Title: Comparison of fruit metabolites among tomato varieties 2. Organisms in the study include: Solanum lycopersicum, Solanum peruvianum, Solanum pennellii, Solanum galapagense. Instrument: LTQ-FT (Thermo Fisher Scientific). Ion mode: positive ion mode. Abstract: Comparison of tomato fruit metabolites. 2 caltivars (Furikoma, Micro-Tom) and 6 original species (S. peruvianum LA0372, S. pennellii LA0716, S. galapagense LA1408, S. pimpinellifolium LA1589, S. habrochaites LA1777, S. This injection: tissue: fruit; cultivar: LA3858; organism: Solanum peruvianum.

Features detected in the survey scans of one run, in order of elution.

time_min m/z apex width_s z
52.87 380.042 7.3e3 37 -
52.87 408.369 6.5e3 9 -
52.95 818.414 1.2e4 43 -
52.95 600.420 1.1e4 9 -
52.95 610.300 7.8e3 23 -
52.98 377.047 8.8e3 14 -
53.07 1140.618 7.4e3 20 -
53.07 610.214 6.3e3 12 -
53.07 609.308 6.3e3 19 -
53.07 1101.660 5.6e3 14 -
53.10 297.290 1.8e4 14 -
53.13 376.318 3.3e4 16 -
53.13 810.381 1.3e4 57 -
53.13 759.558 9.4e3 23 -
53.13 235.185 8.2e3 21 -
53.16 309.998 2.4e4 27 -
53.16 353.306 1.3e4 16 -
53.16 359.753 8.4e3 18 -
53.22 539.621 1.1e4 13 -
53.28 984.600 3.9e4 14 1
53.28 751.636 1.6e4 11 -
53.31 810.882 1.1e4 31 -
53.31 1125.646 9.9e3 41 -
53.31 811.404 7.8e3 11 -
53.37 553.597 1.2e4 47 -
53.37 470.358 9.7e3 38 -
53.40 1102.665 4.4e3 16 -
53.43 610.213 8.6e3 91 -
53.46 1123.642 3.2e4 180 -
53.46 540.604 9.1e3 34 -
53.46 469.348 7.8e3 38 -
53.49 377.042 7.3e4 7 -
53.49 309.998 2.6e4 41 -
53.49 539.626 1.1e4 23 -
53.49 266.233 1.1e4 100 -
53.49 236.178 7.2e3 57 -
53.52 615.499 1.4e4 23 -
53.52 1140.617 4.9e3 9 -
53.55 235.183 4.8e4 11 -
53.55 799.535 1.1e4 20 -
